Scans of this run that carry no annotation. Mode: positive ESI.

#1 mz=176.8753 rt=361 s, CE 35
> 74.060/100
> 121.993/85
> 54.968/76
> 68.080/75

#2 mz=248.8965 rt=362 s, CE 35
> 74.060/100
> 84.045/79
> 72.081/68
> 148.061/49
> 62.886/37
> 62.922/34
> 208.082/33

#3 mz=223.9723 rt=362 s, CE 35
> 223.973/100
> 94.930/32
> 180.849/28
> 83.015/26
> 83.095/22

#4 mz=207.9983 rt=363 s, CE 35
> 207.999/100
> 149.060/89
> 87.044/87
> 107.049/82
> 64.012/64
> 110.947/63
> 108.980/58

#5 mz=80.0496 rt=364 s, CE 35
> 80.050/100
> 53.039/7

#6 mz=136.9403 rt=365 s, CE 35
> 119.036/100
> 81.070/83
> 95.086/39
> 67.054/38

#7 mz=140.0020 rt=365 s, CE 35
> 98.984/100
> 69.034/86
> 108.240/66
> 53.252/59
> 68.854/59
> 73.357/56
> 53.172/53
> 53.625/50

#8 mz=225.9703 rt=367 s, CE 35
> 139.077/100
> 70.890/99
> 119.119/97
> 72.035/95
> 89.878/94
> 204.839/93
> 145.824/91
> 164.977/91
> 50.019/88

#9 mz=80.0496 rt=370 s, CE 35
> 80.050/100
> 53.039/9

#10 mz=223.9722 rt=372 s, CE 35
> 76.078/100
> 169.146/95
> 154.054/95
> 135.026/90
> 88.865/88

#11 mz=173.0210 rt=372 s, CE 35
> 98.985/100
> 70.066/66
> 57.034/3
> 75.044/1

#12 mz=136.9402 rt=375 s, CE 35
> 119.035/100
> 81.070/62
> 94.040/40
> 111.121/25

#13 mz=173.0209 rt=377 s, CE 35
> 98.985/100
> 70.066/13
> 57.034/3
> 148.144/2
> 151.033/2

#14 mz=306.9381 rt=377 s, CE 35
> 174.896/100
> 306.939/59
> 275.034/42
> 149.024/39
> 156.886/32
> 104.057/31
> 155.840/31
> 142.847/30
> 266.209/28
> 219.175/27
> 206.147/26

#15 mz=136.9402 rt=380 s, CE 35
> 119.036/100
> 81.070/60
> 95.086/52
> 127.856/41
> 60.036/39

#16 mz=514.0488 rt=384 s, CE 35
> 254.020/100
> 298.994/9
> 210.978/7
> 192.967/2
> 70.065/2
> 280.205/1
> 109.118/1
> 354.858/1
> 130.889/1

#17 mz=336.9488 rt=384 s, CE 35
> 336.950/100
> 156.886/52
> 103.076/47
> 59.049/46
> 318.941/26
> 174.896/25
> 71.086/22
> 59.084/18
> 182.082/18
> 210.848/17
> 219.035/17
> 194.927/17
> 85.102/17
> 238.956/16
> 320.215/16

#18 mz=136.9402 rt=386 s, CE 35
> 81.070/100
> 119.036/57
> 55.024/29
> 55.955/29

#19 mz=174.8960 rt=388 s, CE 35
> 100.076/100
> 158.082/39
> 108.891/19
> 57.997/18

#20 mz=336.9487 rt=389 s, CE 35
> 336.950/100
> 59.049/43
> 174.896/37
> 156.886/34
> 103.076/33
> 57.070/25
> 85.101/19
> 71.086/18
> 107.869/17
> 204.894/15
> 191.154/15
> 157.859/14

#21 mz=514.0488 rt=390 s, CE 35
> 254.019/100
> 197.797/48
> 54.993/42
> 194.131/42
> 341.171/42
> 86.901/41
> 130.076/41

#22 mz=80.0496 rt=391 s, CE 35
> 80.050/100
> 53.039/7

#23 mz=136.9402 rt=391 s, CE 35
> 81.070/100
> 95.086/48
> 119.036/41
> 94.966/41

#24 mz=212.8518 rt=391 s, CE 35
> 212.853/100
> 112.113/21
> 94.930/21
> 84.081/14
> 63.938/12

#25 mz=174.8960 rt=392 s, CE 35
> 100.076/100
> 148.948/18
> 52.991/18

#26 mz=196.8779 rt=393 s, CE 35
> 196.879/100
> 160.427/48
> 55.329/46
> 185.391/46
> 53.844/46
> 139.964/45
> 179.508/45
> 169.364/44
> 190.744/42
> 179.850/42

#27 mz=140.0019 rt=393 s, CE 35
> 98.984/100
> 69.034/58
> 125.109/33
> 78.886/29
> 77.100/27

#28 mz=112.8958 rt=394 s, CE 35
> 112.896/100
> 103.228/69
> 55.141/64
> 52.389/60
> 80.838/58
> 51.520/49
> 55.366/46

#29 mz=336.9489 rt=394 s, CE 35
> 336.950/100
> 59.049/96
> 103.075/81
> 57.070/61
> 85.101/56
> 156.886/54
> 309.197/38
> 134.051/37
> 214.196/35
> 106.113/34
> 83.041/33
> 280.245/32

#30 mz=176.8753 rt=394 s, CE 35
> 176.876/100
> 173.547/58
> 50.561/28
> 55.506/28
> 52.267/27
> 122.597/26
> 64.321/26
> 119.590/26
> 173.263/26
> 50.872/26
> 146.189/25
> 50.737/22

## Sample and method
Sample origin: Vibrio cholerae
MS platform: Thermo Fusion Orbitrap
Run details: strain: N16961 background; method: hilic pos; material: bacterial cells
Dataset: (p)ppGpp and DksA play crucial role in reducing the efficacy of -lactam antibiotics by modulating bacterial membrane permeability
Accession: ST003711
